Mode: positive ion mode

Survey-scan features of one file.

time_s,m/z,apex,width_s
4,157.040,7.9e0,5
5,114.973,1.1e1,6
5,129.038,1.0e1,5
6,128.949,2.1e1,4
8,111.029,2.6e1,10
9,191.945,3.0e0,7
10,153.951,5.1e0,5
11,304.881,5.1e0,4
11,146.942,4.8e0,3
11,256.914,3.0e0,5
12,110.034,2.0e0,6
14,275.871,9.1e0,3
14,130.002,7.2e0,6
15,112.017,3.0e0,5
17,128.957,2.7e1,8
17,107.952,7.2e0,5
17,119.073,4.3e0,6
17,107.071,4.1e0,3
18,163.936,8.8e0,4
18,194.937,3.0e0,4
19,102.094,6.1e0,3
19,187.967,5.3e0,5
19,146.942,7.1e0,5
21,102.016,1.1e1,6
21,145.955,1.9e1,7
21,434.845,2.0e0,2
22,135.953,1.7e1,4
22,149.948,1.4e1,6
22,101.045,1.2e1,6
22,106.990,6.1e0,6
23,242.898,4.1e0,2
23,146.949,8.1e0,4
24,130.969,7.9e1,19
24,275.873,1.1e1,3
24,135.946,9.1e0,6
24,153.964,3.0e0,4
25,113.967,2.9e1,4
25,114.973,7.1e0,7
26,184.982,1.3e1,5
26,236.959,1.1e1,7
26,112.962,7.1e0,6
26,234.956,6.3e0,5
27,111.031,1.8e1,9
27,117.937,1.8e1,5
27,158.008,1.7e1,3
27,160.995,5.1e0,6
28,107.945,6.6e0,4
28,153.945,6.4e0,4
28,102.094,5.1e0,5
29,139.024,1.7e1,3
29,156.962,1.3e1,3
29,125.961,5.1e0,6
29,154.960,5.1e0,7
31,135.952,1.4e1,4
31,146.936,8.1e0,4
31,221.052,5.8e0,3
33,112.969,1.0e1,4
34,155.018,5.7e0,5
34,137.972,3.0e0,4
34,130.970,7.7e1,8
36,179.065,5.1e0,3
36,107.946,6.1e0,3
37,159.963,1.4e1,6
37,303.917,7.1e0,3
38,101.039,7.3e0,5
38,112.961,5.6e0,4
38,102.099,4.1e0,4
38,147.959,2.0e0,3
39,117.934,1.6e1,7
39,185.009,6.9e0,4
42,156.019,7.1e1,4
42,201.972,6.9e1,3
42,100.026,3.9e1,5
42,170.067,3.1e1,3
43,672.827,8.1e1,3
43,410.914,6.2e1,3
43,184.960,5.3e1,4
43,130.022,4.2e1,3
43,771.792,1.4e1,3
46,916.602,5.7e1,5
51,104.071,7.7e1,2
52,111.029,1.2e1,5
57,504.206,3.8e1,4
57,1080.240,4.2e1,3
58,134.045,4.5e1,7
58,776.109,5.9e1,4
58,775.137,5.7e1,3
63,141.016,4.3e1,5
63,376.047,1.9e1,5
63,116.070,1.8e1,3
63,215.060,6.2e0,3
63,130.052,4.2e1,8
64,104.106,1.8e1,8
64,120.069,1.1e1,6
65,464.897,5.1e0,4
65,127.054,1.3e1,2
65,271.981,1.2e1,2
65,317.965,7.1e0,6
65,368.982,7.1e0,5
66,340.111,1.3e1,4
66,113.966,1.0e1,4
67,157.016,6.6e1,10
67,102.060,1.1e1,4
68,335.985,1.9e1,3
68,279.050,1.2e1,3
68,368.000,1.1e1,3
69,118.088,7.8e1,10
70,130.969,1.5e1,4
71,101.026,1.3e1,5
71,175.025,1.2e1,5
71,215.004,7.5e1,9
71,189.033,9.1e0,4
72,138.051,1.7e1,6
72,241.966,7.1e0,4
73,128.958,1.9e1,8
73,327.909,9.5e0,5
73,148.060,6.0e1,4
73,134.045,1.8e1,7
74,119.086,7.8e0,3
74,138.063,1.3e1,4
75,130.050,3.0e1,4
75,139.972,9.2e0,5
75,157.022,2.1e1,4
75,133.067,6.1e0,6
75,197.916,5.1e0,4
76,113.964,2.0e1,6
76,189.041,1.3e1,4
76,127.029,6.5e0,4
77,116.079,5.0e0,5
78,407.017,5.1e0,5
78,118.944,7.1e0,8
79,277.033,5.8e1,7
79,134.059,1.3e1,4
80,370.096,2.3e1,4
80,340.101,8.2e1,3
80,143.964,1.6e1,10
81,111.027,1.9e1,5
82,177.043,7.1e0,3
82,138.059,5.1e0,5
83,141.962,8.7e1,19
83,185.010,8.3e1,4
83,147.069,9.1e0,3
84,193.948,9.1e0,6
84,158.968,6.9e1,12
85,130.042,1.5e1,5
85,119.046,1.2e1,3
85,467.957,6.1e0,5
85,111.031,2.0e1,6
85,113.965,1.9e1,3
85,107.078,3.0e0,3
86,465.966,1.4e1,7
87,179.054,6.3e1,5
87,130.971,3.7e1,6
88,179.049,6.5e1,5
90,143.038,5.2e1,5
90,447.981,1.7e1,4
90,288.981,7.1e0,4
90,409.021,7.4e1,5
93,147.041,2.3e1,3
93,186.949,1.2e1,5
93,253.013,4.1e0,5
94,113.966,2.7e1,4
95,157.022,2.0e1,2
96,130.057,5.2e1,3
96,142.959,1.0e1,3
97,396.022,9.1e0,3
98,113.962,1.3e1,4
98,114.980,1.6e1,5
99,183.080,8.1e0,4
100,130.970,4.1e1,4
100,121.063,2.1e1,5
101,299.024,6.1e0,2
102,182.087,5.0e1,7
102,202.947,1.5e1,6
103,127.038,6.1e0,5
104,158.965,8.6e1,12
106,158.001,1.7e1,5
107,147.050,1.1e1,4
108,154.967,1.1e1,2
108,130.966,4.1e1,7
108,128.946,2.3e1,6
110,159.963,1.0e1,7
111,130.972,5.4e1,9
113,277.042,8.7e0,5
113,365.128,7.1e0,4
113,218.947,7.0e0,6
114,166.090,1.1e1,4
114,351.089,6.8e0,4
117,141.963,7.7e1,4
117,111.024,3.0e1,7
117,112.021,8.1e0,4
119,142.957,1.0e1,4
120,158.006,2.5e1,6
120,142.980,5.1e0,5
121,142.962,7.1e0,4
121,139.999,5.1e0,4
121,186.964,3.2e1,3
121,145.946,1.5e1,3
122,102.018,9.1e0,3
124,119.071,4.5e0,5
125,102.032,4.2e0,4
128,184.077,5.1e0,3
128,114.985,1.5e1,3
129,186.954,3.8e1,4
129,111.024,3.8e1,5
130,139.029,2.3e1,5
132,110.020,1.2e1,3
133,102.021,9.9e0,5
133,113.969,3.2e1,6
134,173.078,3.0e1,4
134,158.006,2.4e1,9
134,114.971,1.4e1,4
135,101.041,1.5e1,3
135,208.930,7.1e0,5
137,149.945,1.0e1,6
137,130.004,1.6e1,7
138,139.034,2.7e1,6
139,111.025,3.4e1,4
139,140.051,1.6e1,3
139,383.139,4.1e0,5
142,101.047,1.2e1,3
142,193.926,9.1e0,4
143,143.958,1.5e1,4
144,119.068,4.1e0,5
146,130.969,7.0e1,16
146,126.950,4.1e0,4
146,186.961,4.6e1,8
146,113.964,3.6e1,4
147,111.032,2.4e1,4
147,187.062,2.2e1,3
147,149.944,1.4e1,5
148,100.514,8.8e0,5
149,159.965,1.4e1,8
149,129.047,1.1e1,3
149,141.961,6.6e1,15
150,113.968,4.1e1,7
151,100.505,6.1e0,3
152,110.006,6.1e0,4
152,154.959,5.1e0,3
153,100.011,4.2e0,5
154,112.011,1.9e1,5
155,149.966,8.6e0,3
155,129.040,1.2e1,5
156,344.086,2.8e1,3
156,171.984,7.6e0,3
156,143.962,9.5e0,5
156,126.970,5.1e0,5
157,158.012,2.2e1,7
157,143.040,6.1e0,6
157,186.963,5.2e1,8
157,158.004,2.6e1,10
157,159.972,1.1e1,4
157,116.975,4.1e0,4
158,112.958,5.9e0,4
159,370.000,6.7e1,3
159,339.065,2.8e1,3
160,147.037,6.1e0,2
161,130.974,6.0e1,3
161,184.988,1.2e1,6
161,111.026,5.0e1,6
162,141.964,6.3e1,4
162,186.953,3.6e1,3
163,101.044,7.1e0,3
164,110.020,1.6e1,6
165,157.032,1.0e1,4
165,139.015,1.4e1,9
167,422.160,6.4e1,3
167,113.970,3.5e1,4
167,186.950,3.0e1,4
167,102.512,3.0e0,3
167,111.019,3.9e1,8
168,139.977,4.1e0,4
169,114.971,1.4e1,3
169,128.956,3.3e1,3
170,111.024,4.5e1,6
170,101.058,6.1e0,3
171,156.960,1.0e1,3
171,111.987,8.0e0,5
171,102.096,4.1e0,3
172,110.023,1.7e1,4
174,111.027,4.6e1,4
174,110.016,1.2e1,3
174,235.129,1.2e1,4
175,119.051,8.1e0,4
176,143.964,1.3e1,3
177,320.139,4.1e1,3
177,154.961,6.1e0,4
179,130.970,7.9e1,30
179,141.964,4.8e1,3
180,165.056,6.1e0,3
182,111.021,5.1e1,9
182,114.970,1.0e1,6
182,110.019,2.0e1,4
182,140.957,6.1e0,5
183,119.053,1.1e1,3
186,113.965,2.9e1,10
186,100.518,5.8e0,2
186,139.025,1.9e1,5
187,141.961,5.3e1,8
187,112.023,1.5e1,5
187,236.927,8.1e0,4
188,186.960,4.9e1,6
188,114.979,1.0e1,8
189,110.015,1.7e1,6
189,111.025,5.0e1,8
189,119.050,6.1e0,3
190,131.971,5.1e0,4
191,159.956,9.1e0,4
192,192.062,1.6e1,3
192,130.068,1.0e1,3
193,137.057,6.1e0,3
193,223.971,6.1e0,5
193,119.054,5.6e0,7
193,140.051,8.1e0,4
194,139.038,1.2e1,5
194,111.991,1.2e1,5
194,169.970,9.1e0,4
195,111.023,5.4e1,7
195,128.952,2.6e1,4
195,171.999,1.6e1,4
195,102.033,7.1e0,6
196,100.511,1.2e1,21
196,111.027,5.0e1,4
196,102.024,1.1e1,4
198,112.018,2.1e1,6
199,111.979,7.1e0,5
200,114.974,1.3e1,5
201,757.218,6.2e1,3
201,101.054,1.4e1,4
202,159.963,1.3e1,4
202,145.938,1.2e1,4
204,114.095,1.0e1,3
204,333.142,1.6e1,2
207,143.050,6.1e0,3
208,141.964,5.8e1,9
208,208.951,6.2e0,5
208,102.003,3.0e0,6
208,102.087,9.1e0,3
210,110.024,1.4e1,8
210,130.018,1.2e1,3
210,169.982,9.2e0,4
211,202.962,1.0e1,4
212,149.970,1.1e1,3
212,241.888,5.1e0,4
212,627.162,1.9e1,4
212,156.968,1.4e1,7
213,128.953,2.7e1,3
213,143.032,6.1e0,5
214,141.956,3.8e1,4
217,580.146,6.6e1,3
217,349.191,3.2e1,4
218,110.012,1.3e1,4
219,110.030,9.1e0,4
219,369.126,4.5e1,4
219,234.952,5.1e0,5
220,139.027,1.4e1,7
220,463.063,1.2e1,5
221,143.953,7.1e0,5
221,101.047,1.0e1,3
222,469.102,8.2e0,4
222,401.132,2.4e1,3
222,114.082,4.1e0,4
223,113.968,3.0e1,5
223,110.021,2.3e1,2
223,182.982,1.8e1,4
224,772.296,1.6e1,4
224,111.023,6.1e1,33
224,246.947,3.0e0,4
225,171.989,1.5e1,3
226,113.963,3.4e1,4
227,130.967,6.9e1,4
228,156.965,1.4e1,5
228,1161.270,7.7e1,6
228,607.569,2.8e1,3
228,675.040,1.6e1,5
229,635.119,4.4e1,5
229,585.017,1.2e1,4
229,101.049,9.0e0,5
229,493.227,7.7e0,3
229,171.098,5.1e0,2
230,440.046,1.8e1,4
230,986.316,1.0e1,4
231,681.064,2.1e1,4
231,139.015,8.1e0,5
231,732.085,7.5e0,6
232,1215.203,4.3e1,3
232,154.966,1.4e1,5
232,675.083,2.2e1,3
232,773.358,1.0e1,3
234,673.097,1.3e1,4
236,411.193,4.0e1,5
236,649.128,2.3e1,4
237,113.970,2.9e1,3
237,111.518,5.1e0,4
238,758.277,2.3e1,3
238,101.050,8.8e0,3
240,581.147,8.9e1,4
240,110.018,2.2e1,4
240,112.018,2.1e1,11
241,111.020,4.9e1,7
